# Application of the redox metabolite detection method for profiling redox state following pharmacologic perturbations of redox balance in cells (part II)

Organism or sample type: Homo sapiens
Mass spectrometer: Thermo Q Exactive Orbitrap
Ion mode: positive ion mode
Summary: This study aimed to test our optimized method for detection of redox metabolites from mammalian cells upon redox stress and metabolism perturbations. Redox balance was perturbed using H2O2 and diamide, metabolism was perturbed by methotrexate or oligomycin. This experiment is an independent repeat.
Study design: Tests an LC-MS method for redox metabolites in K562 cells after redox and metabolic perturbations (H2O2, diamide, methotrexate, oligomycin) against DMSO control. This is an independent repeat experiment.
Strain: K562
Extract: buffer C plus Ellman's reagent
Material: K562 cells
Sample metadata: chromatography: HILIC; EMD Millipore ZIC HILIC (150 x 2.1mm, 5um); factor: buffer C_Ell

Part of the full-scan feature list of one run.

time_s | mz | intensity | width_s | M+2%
5 | 74.096 | 7.2e7 | 10 | -
13 | 74.096 | 6.2e7 | 9 | -
22 | 74.096 | 5.7e7 | 6 | -
25 | 74.096 | 5.5e7 | 6 | -
31 | 74.096 | 5.4e7 | 15 | -
35 | 118.086 | 1.3e6 | 53 | -
56 | 74.096 | 4.0e7 | 6 | -
62 | 74.096 | 4.6e7 | 10 | -
64 | 74.096 | 4.2e7 | 7 | -
75 | 74.096 | 3.8e7 | 9 | -
83 | 74.096 | 3.6e7 | 11 | -
88 | 74.096 | 3.2e7 | 7 | -
90 | 118.086 | 1.3e6 | 20 | -
94 | 74.096 | 3.4e7 | 9 | -
97 | 778.579 | 2.5e7 | 11 | -
97 | 955.706 | 1.8e7 | 13 | -
97 | 926.686 | 1.8e7 | 13 | -
97 | 617.714 | 1.2e7 | 11 | -
97 | 588.694 | 1.2e7 | 13 | -
97 | 617.464 | 9.0e6 | 9 | -
97 | 984.728 | 8.2e6 | 11 | -
97 | 631.974 | 5.9e6 | 11 | -
97 | 603.706 | 4.8e6 | 11 | -
97 | 646.485 | 4.3e6 | 11 | -
97 | 661.246 | 4.3e6 | 11 | -
97 | 660.995 | 3.3e6 | 11 | -
97 | 855.968 | 2.7e6 | 13 | -
97 | 690.266 | 1.9e6 | 11 | -
97 | 705.028 | 1.8e6 | 9 | -
97 | 875.314 | 1.6e6 | 9 | -
97 | 545.163 | 1.5e6 | 11 | -
97 | 598.780 | 1.3e6 | 9 | -
99 | 681.843 | 7.0e7 | 9 | -
99 | 701.190 | 6.9e7 | 9 | -
99 | 662.496 | 6.5e7 | 9 | -
99 | 720.537 | 6.0e7 | 11 | -
99 | 643.149 | 5.6e7 | 9 | -
99 | 739.885 | 5.2e7 | 11 | -
99 | 623.801 | 4.2e7 | 9 | -
99 | 759.232 | 3.6e7 | 11 | -
99 | 604.455 | 2.8e7 | 9 | -
99 | 585.107 | 1.9e7 | 9 | -
99 | 897.665 | 1.7e7 | 13 | -
99 | 797.927 | 1.5e7 | 9 | -
99 | 603.205 | 1.5e7 | 9 | -
99 | 868.643 | 1.3e7 | 13 | -
99 | 565.760 | 1.0e7 | 9 | -
99 | 839.625 | 9.7e6 | 9 | -
99 | 603.455 | 9.6e6 | 11 | -
99 | 817.274 | 9.6e6 | 11 | -
99 | 632.225 | 9.4e6 | 11 | -
99 | 810.600 | 9.3e6 | 13 | -
99 | 588.443 | 8.0e6 | 13 | -
99 | 574.183 | 7.8e6 | 13 | -
99 | 602.954 | 7.7e6 | 13 | -
99 | 573.933 | 7.4e6 | 11 | -
99 | 836.955 | 6.4e6 | 11 | -
99 | 646.986 | 5.7e6 | 9 | -
99 | 559.673 | 5.4e6 | 11 | -
99 | 646.736 | 5.3e6 | 11 | -
99 | 781.583 | 4.8e6 | 9 | -
99 | 752.560 | 3.6e6 | 11 | -
99 | 546.413 | 3.5e6 | 9 | -
99 | 84.507 | 3.4e6 | 9 | -
99 | 559.422 | 3.2e6 | 11 | -
99 | 675.756 | 3.0e6 | 11 | -
99 | 574.685 | 2.6e6 | 9 | -
99 | 760.903 | 2.5e6 | 9 | -
99 | 750.538 | 2.5e6 | 13 | -
99 | 75.797 | 2.4e6 | 9 | -
99 | 77.947 | 2.3e6 | 9 | -
99 | 73.647 | 2.2e6 | 9 | -
99 | 77.910 | 2.1e6 | 9 | -
99 | 73.610 | 2.1e6 | 9 | -
99 | 77.945 | 2.0e6 | 9 | -
99 | 675.506 | 2.0e6 | 9 | -
99 | 75.760 | 2.0e6 | 9 | -
99 | 75.796 | 2.0e6 | 9 | -
99 | 80.096 | 2.0e6 | 9 | -
99 | 82.246 | 1.8e6 | 9 | -
99 | 719.539 | 1.8e6 | 21 | -
99 | 77.908 | 1.7e6 | 9 | -
99 | 748.525 | 1.7e6 | 9 | -
99 | 73.646 | 1.7e6 | 9 | -
99 | 71.498 | 1.7e6 | 9 | -
99 | 80.059 | 1.6e6 | 11 | -
99 | 71.460 | 1.6e6 | 9 | -
99 | 80.095 | 1.6e6 | 9 | -
99 | 75.759 | 1.6e6 | 9 | -
99 | 82.245 | 1.5e6 | 9 | -
99 | 80.058 | 1.5e6 | 9 | -
99 | 73.609 | 1.5e6 | 9 | -
99 | 82.209 | 1.5e6 | 9 | -
99 | 77.984 | 1.5e6 | 9 | -
99 | 75.834 | 1.5e6 | 11 | -
99 | 84.396 | 1.4e6 | 11 | -
99 | 84.394 | 1.3e6 | 11 | -
99 | 71.496 | 1.3e6 | 9 | -
99 | 82.207 | 1.3e6 | 9 | -
99 | 531.331 | 1.3e6 | 9 | -
